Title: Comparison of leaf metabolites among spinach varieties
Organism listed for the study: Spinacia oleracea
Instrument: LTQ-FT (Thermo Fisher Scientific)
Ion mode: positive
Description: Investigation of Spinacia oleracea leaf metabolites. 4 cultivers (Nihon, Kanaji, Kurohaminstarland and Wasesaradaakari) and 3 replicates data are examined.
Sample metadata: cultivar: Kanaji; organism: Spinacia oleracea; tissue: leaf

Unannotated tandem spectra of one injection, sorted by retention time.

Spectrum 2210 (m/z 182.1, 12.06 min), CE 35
136.3 25
165.1 100

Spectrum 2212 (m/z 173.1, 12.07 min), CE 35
59.3 100
114.0 3
114.6 6
115.3 41
117.3 80
127.2 19
128.4 17
129.2 25
130.0 10
131.2 6
132.3 3
145.1 63
154.9 54
158.3 8
159.2 16
161.8 8

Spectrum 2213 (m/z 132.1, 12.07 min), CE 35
86.3 100

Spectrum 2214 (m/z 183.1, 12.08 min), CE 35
136.2 11
137.2 25
165.2 33
166.1 100

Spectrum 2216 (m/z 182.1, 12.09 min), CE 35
136.2 27
165.1 100

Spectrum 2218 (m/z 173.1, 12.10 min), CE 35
57.2 51
59.5 57
85.3 29
99.3 12
103.3 9
111.5 16
114.6 34
115.4 10
116.3 7
117.2 55
127.0 13
128.9 37
129.9 55
131.2 46
145.3 21
147.3 25
155.2 100
163.8 58

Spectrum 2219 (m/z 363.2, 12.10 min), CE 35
136.3 4
165.1 11
182.1 100
245.1 5
297.5 2
303.3 2
317.1 3
345.1 19
348.0 7

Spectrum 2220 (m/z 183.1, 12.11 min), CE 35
136.3 8
137.3 25
165.2 21
166.1 100

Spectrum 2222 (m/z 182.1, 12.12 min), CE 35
136.2 28
165.1 100

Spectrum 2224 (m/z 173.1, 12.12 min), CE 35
59.5 29
85.3 7
95.3 12
97.2 13
113.9 7
115.1 35
117.2 33
120.2 8
129.1 41
130.0 18
131.3 23
132.2 8
145.2 44
155.1 100
156.3 19
158.2 12
161.2 7
163.8 63

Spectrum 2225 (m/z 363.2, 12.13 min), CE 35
119.1 9
136.2 12
182.2 88
229.3 18
242.2 13
245.2 33
256.1 25
282.1 56
287.2 10
296.5 8
305.1 9
317.5 19
332.8 8
345.1 100
346.5 7
348.2 24
353.9 16
354.9 9

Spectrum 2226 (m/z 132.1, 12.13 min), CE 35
86.3 100

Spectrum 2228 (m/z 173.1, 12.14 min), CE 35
59.4 20
83.3 5
97.3 9
99.8 12
100.4 17
101.3 5
117.2 15
127.2 21
129.1 21
131.1 62
132.1 22
142.7 20
145.4 49
150.2 13
155.2 100
156.2 24
158.4 10
163.7 96

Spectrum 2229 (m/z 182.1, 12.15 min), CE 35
136.3 28
165.1 100

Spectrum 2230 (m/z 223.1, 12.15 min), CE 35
107.4 7
152.2 81
153.2 30
156.5 6
159.1 19
161.2 7
163.3 6
165.3 13
177.2 26
179.3 5
181.2 5
187.1 4
195.1 100
200.6 6
204.6 6
205.2 75
207.1 55
213.5 4

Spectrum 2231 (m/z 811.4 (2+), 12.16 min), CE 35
666.2 12
679.8 10
680.5 51
722.8 8
723.6 4
728.0 8
736.9 100
737.9 3
788.4 22
793.5 12
995.4 4
1065.5 4
1066.5 8
1164.5 7
1165.5 16
1166.6 4
1222.5 7
1223.6 4

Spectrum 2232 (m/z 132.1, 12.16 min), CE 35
86.3 100

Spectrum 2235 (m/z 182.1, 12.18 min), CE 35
136.2 27
165.1 100

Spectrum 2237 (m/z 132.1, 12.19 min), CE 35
86.3 100

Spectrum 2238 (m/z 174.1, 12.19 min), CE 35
114.2 68
115.3 12
118.3 14
128.2 42
130.3 9
131.7 18
132.3 42
133.2 9
143.6 22
146.3 12
150.7 16
153.1 32
154.0 13
156.1 100
157.1 23
158.6 10
165.0 53
165.7 10

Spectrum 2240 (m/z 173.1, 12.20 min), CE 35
59.4 20
99.4 16
104.4 12
114.5 14
115.4 18
117.4 44
127.2 49
128.2 26
130.3 27
131.2 61
132.2 77
145.2 36
152.7 26
155.0 100
156.2 59
158.1 12
159.0 17
163.8 52

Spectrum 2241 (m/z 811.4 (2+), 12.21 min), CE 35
666.2 15
680.2 63
681.0 17
722.9 20
728.0 6
736.7 100
737.4 39
738.0 6
788.5 24
793.6 15
794.4 4
1065.5 7
1066.5 12
1164.7 12
1165.6 21
1166.5 8
1222.6 9
1223.7 4

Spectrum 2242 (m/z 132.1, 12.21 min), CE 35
86.2 100

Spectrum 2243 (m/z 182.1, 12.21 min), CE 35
136.2 26
165.1 100

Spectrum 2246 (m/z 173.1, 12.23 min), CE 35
59.3 18
104.3 20
113.2 23
115.3 19
117.1 74
127.1 50
128.2 14
129.0 28
130.3 32
131.2 46
132.3 73
143.2 35
145.2 85
151.9 12
155.1 100
156.3 72
158.9 10
164.2 52

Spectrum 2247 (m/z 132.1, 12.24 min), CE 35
86.3 100

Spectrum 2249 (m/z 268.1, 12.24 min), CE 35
136.2 100

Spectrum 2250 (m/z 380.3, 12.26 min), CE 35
249.0 23
311.9 100

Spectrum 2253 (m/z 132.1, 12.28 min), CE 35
86.3 100

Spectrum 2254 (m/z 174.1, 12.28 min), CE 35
102.4 10
114.1 49
115.3 20
118.4 12
128.2 90
131.6 22
132.3 46
145.3 10
146.3 17
152.6 20
153.3 34
156.2 100
157.2 19
158.2 9
159.2 11
160.9 9
161.9 9
164.9 39

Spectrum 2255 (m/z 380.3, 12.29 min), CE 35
173.1 2
249.1 26
311.9 100

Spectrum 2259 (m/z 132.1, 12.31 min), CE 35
86.3 100

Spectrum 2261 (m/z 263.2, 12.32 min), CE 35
86.4 7
132.3 100
169.2 5
172.9 6
175.2 10
189.2 6
192.3 5
203.2 10
215.1 7
216.3 13
217.2 55
220.2 6
222.2 6
231.0 5
235.1 13
245.1 29
246.2 6
248.2 11

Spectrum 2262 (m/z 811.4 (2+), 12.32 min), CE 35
665.7 4
666.4 17
671.5 3
680.2 61
680.9 20
722.8 13
723.5 4
727.8 5
736.7 100
737.4 42
788.5 22
793.6 14
1066.5 7
1164.7 13
1165.5 19
1166.6 6
1221.6 4
1222.5 8

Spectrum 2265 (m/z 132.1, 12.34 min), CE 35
86.3 100

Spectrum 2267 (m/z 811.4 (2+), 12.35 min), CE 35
666.1 11
667.0 4
680.2 58
680.9 18
722.9 14
727.7 5
736.8 100
737.4 31
788.5 21
793.3 5
794.1 8
1065.3 5
1066.4 11
1164.5 8
1165.6 22
1166.5 6
1221.5 5
1222.5 10

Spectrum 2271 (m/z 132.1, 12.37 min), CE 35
86.3 100

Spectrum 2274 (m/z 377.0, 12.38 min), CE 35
308.1 35
309.0 100

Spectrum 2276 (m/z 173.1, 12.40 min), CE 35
59.3 49
87.3 22
104.3 100
113.2 58
115.2 49
117.4 34
127.3 61
129.5 20
130.4 42
131.2 73
132.1 91
145.2 42
152.5 26
155.2 79
156.1 65
161.5 18
164.1 17
164.7 21

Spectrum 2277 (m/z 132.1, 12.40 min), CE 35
86.3 100

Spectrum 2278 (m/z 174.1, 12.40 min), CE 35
102.1 10
114.1 44
118.3 13
121.5 6
128.2 62
132.2 50
133.2 16
142.1 9
144.0 51
146.3 33
151.1 17
152.1 11
153.3 100
156.0 79
157.1 33
162.2 10
165.0 65
165.9 9

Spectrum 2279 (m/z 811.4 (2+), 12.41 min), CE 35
666.3 15
666.9 4
679.9 20
680.5 43
722.8 13
728.0 6
736.8 100
737.4 37
788.6 22
793.5 12
994.4 4
995.5 3
1065.5 5
1066.5 9
1164.6 10
1165.5 16
1166.6 6
1222.5 8

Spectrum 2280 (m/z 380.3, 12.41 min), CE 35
249.2 13
311.9 100

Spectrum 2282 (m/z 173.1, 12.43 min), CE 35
59.4 27
104.4 28
113.5 13
114.5 24
115.4 13
116.5 12
117.3 28
127.1 33
128.3 16
130.4 26
131.4 42
132.2 89
145.3 49
152.3 100
155.1 97
156.3 72
164.1 57
172.9 15

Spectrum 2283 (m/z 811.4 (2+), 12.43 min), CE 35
666.2 15
680.2 52
680.9 13
722.7 12
723.5 4
727.7 6
736.7 100
737.5 22
787.8 6
788.5 18
793.6 11
1065.5 6
1066.5 6
1164.5 12
1165.5 16
1166.6 6
1221.5 6
1222.5 7

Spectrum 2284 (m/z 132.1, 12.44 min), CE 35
86.3 100

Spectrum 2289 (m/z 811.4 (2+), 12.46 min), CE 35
666.2 18
680.2 63
681.0 18
723.0 14
728.5 6
736.8 100
737.5 38
788.4 27
789.3 4
793.2 7
794.0 12
1065.4 4
1066.5 9
1164.5 8
1165.5 19
1166.6 8
1221.6 5
1222.6 8

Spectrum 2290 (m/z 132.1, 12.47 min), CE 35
86.3 100

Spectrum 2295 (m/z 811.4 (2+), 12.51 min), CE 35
666.2 14
667.1 4
679.9 18
680.5 48
722.7 14
728.1 10
736.8 100
737.5 20
788.3 16
789.0 9
793.5 11
1065.7 5
1066.5 7
1164.6 9
1165.6 16
1166.6 5
1221.5 4
1222.5 9

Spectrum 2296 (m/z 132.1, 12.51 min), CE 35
86.3 100

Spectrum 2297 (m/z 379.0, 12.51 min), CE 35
310.1 39
311.0 100

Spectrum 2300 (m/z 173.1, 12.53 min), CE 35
59.3 18
77.4 9
114.5 11
115.3 9
117.2 32
127.2 24
128.3 13
130.4 17
131.2 33
132.2 71
145.2 38
150.1 9
152.3 25
155.2 100
156.2 42
160.8 10
161.5 14
164.2 29

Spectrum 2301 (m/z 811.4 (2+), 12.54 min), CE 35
666.6 11
680.2 51
680.9 23
723.0 16
728.0 6
736.8 100
737.5 33
788.5 27
793.3 7
794.0 7
995.5 6
1065.4 5
1066.4 8
1164.6 9
1165.6 17
1166.6 6
1222.5 7
1223.6 4

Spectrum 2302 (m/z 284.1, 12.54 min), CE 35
152.1 100

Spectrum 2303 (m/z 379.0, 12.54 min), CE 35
310.0 30
310.9 100

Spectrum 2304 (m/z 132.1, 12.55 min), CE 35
86.3 100

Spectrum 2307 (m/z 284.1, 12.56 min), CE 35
152.1 100

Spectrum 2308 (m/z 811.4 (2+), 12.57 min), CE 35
666.2 13
666.9 9
680.2 56
681.0 17
722.9 16
727.9 7
736.7 100
737.4 31
788.4 16
789.1 7
793.6 11
1065.5 4
1066.5 8
1164.4 8
1165.4 20
1166.5 6
1222.6 10
1223.6 5

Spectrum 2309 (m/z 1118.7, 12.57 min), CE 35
450.4 100
1091.5 55

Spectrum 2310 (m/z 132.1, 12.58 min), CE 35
86.2 100
